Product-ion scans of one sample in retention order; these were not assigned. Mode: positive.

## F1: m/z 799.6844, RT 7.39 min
strong (>30%): 184.073 619.582 781.638
medium (5-30%): 262.252 263.256 601.576 618.580 658.575 764.637
weak (<5%): 589.572 600.570 637.598 656.568 657.574 782.656

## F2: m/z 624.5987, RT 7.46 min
strong (>30%): 606.581 624.598
medium (5-30%): 59.064 264.269 353.269 576.578 588.569
weak (<5%): 250.253 252.267 278.283 282.274 379.287 381.308 519.436 547.482 548.538 576.557

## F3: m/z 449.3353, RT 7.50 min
strong (>30%): 59.064 449.340
weak (<5%): 59.077

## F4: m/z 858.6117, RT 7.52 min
strong (>30%): 673.612 858.620
weak (<5%): 800.679

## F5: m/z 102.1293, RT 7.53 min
strong (>30%): 60.047 102.128
medium (5-30%): 60.084
weak (<5%): 84.080

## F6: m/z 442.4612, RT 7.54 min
strong (>30%): 424.449 442.458
medium (5-30%): 338.377 340.392 356.387
weak (<5%): 58.066

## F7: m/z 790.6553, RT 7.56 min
strong (>30%): 184.073 605.548
medium (5-30%): 185.076 186.077 262.252 264.268 610.589 628.599

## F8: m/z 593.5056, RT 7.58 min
strong (>30%): 575.556
medium (5-30%): 262.254 263.258 337.277 557.544 593.514
weak (<5%): 280.270 281.269 313.272

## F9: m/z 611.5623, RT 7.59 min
strong (>30%): 338.278 576.507
medium (5-30%): 313.275 314.278 337.275 339.290 340.294 594.516
weak (<5%): 311.258 312.262

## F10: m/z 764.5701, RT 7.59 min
strong (>30%): 663.454 764.573
medium (5-30%): 102.129 495.265 551.327 607.391
weak (<5%): 184.073 439.204

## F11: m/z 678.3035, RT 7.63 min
strong (>30%): 563.528 580.544 663.447
medium (5-30%): 335.271 607.420 661.423 661.465 661.505 663.478

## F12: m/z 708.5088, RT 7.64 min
strong (>30%): 663.453 708.508
medium (5-30%): 495.262 551.326 567.560 607.387
weak (<5%): 439.190

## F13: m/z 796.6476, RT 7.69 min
strong (>30%): 616.602 778.651
medium (5-30%): 262.255 264.269 598.591 634.615 655.565
weak (<5%): 184.073

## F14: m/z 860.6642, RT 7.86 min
strong (>30%): 675.626

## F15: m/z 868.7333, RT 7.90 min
strong (>30%): 868.728
medium (5-30%): 630.618 792.671 810.684
weak (<5%): 59.063 184.073 264.269 612.604 648.624

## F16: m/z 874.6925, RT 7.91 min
strong (>30%): 689.642
medium (5-30%): 816.651

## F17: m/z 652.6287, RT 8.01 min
strong (>30%): 634.619 652.638
medium (5-30%): 264.269 355.285 379.284 381.299 407.315 547.470 575.499 604.604 616.604
weak (<5%): 252.266

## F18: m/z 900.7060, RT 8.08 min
strong (>30%): 715.653 842.656
medium (5-30%): 184.071
weak (<5%): 780.676 798.673

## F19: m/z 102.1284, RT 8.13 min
strong (>30%): 60.047 102.128
medium (5-30%): 60.084
weak (<5%): 58.066

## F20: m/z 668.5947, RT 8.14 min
strong (>30%): 650.638
medium (5-30%): 264.268 282.281 632.629
weak (<5%): 265.273 300.284 620.626

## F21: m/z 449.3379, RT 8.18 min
strong (>30%): 59.064

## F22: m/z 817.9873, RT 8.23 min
strong (>30%): 184.073 185.076
medium (5-30%): 186.078 799.694 815.089
weak (<5%): 125.000

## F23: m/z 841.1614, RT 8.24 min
strong (>30%): 184.073 841.166
medium (5-30%): 781.628 823.709
weak (<5%): 448.362 614.616

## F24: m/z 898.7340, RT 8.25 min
strong (>30%): 713.641 838.682
medium (5-30%): 184.074 779.632 810.692 811.692 815.681 815.720 837.701 839.603 840.655 846.661 881.697 895.872
weak (<5%): 71.061 478.341 713.682 779.596

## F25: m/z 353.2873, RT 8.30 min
strong (>30%): 74.102
medium (5-30%): 75.106

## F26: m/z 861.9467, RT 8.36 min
strong (>30%): 354.410 861.946
medium (5-30%): 676.632

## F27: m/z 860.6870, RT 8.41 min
strong (>30%): 675.628 825.697 843.704 860.687
medium (5-30%): 645.637 661.613 663.647
weak (<5%): 633.637 644.640 662.645 802.637

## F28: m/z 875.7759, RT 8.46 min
strong (>30%): 690.646
medium (5-30%): 689.639 817.715
weak (<5%): 858.729 875.773

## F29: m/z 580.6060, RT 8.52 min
strong (>30%): 580.605
medium (5-30%): 268.300 301.142 302.144 522.558 562.594 563.583
weak (<5%): 59.064 284.291 286.306 312.328 517.462 548.560 548.581 548.611 562.559 563.548

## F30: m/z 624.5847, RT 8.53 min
strong (>30%): 339.288 589.555 606.609 607.560
medium (5-30%): 265.268 284.292 337.272 340.295 341.292 365.305 495.258 566.578 588.601 606.547 606.653 624.585
weak (<5%): 264.275 512.438

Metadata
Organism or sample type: Mus musculus
Study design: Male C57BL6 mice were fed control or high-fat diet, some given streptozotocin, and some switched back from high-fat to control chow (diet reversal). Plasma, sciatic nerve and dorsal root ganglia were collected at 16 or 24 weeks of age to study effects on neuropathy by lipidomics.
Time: 16 weeks of age
Material: dorsal root ganglia
Treatment: control diet
Strain: C57BL/6
Dataset: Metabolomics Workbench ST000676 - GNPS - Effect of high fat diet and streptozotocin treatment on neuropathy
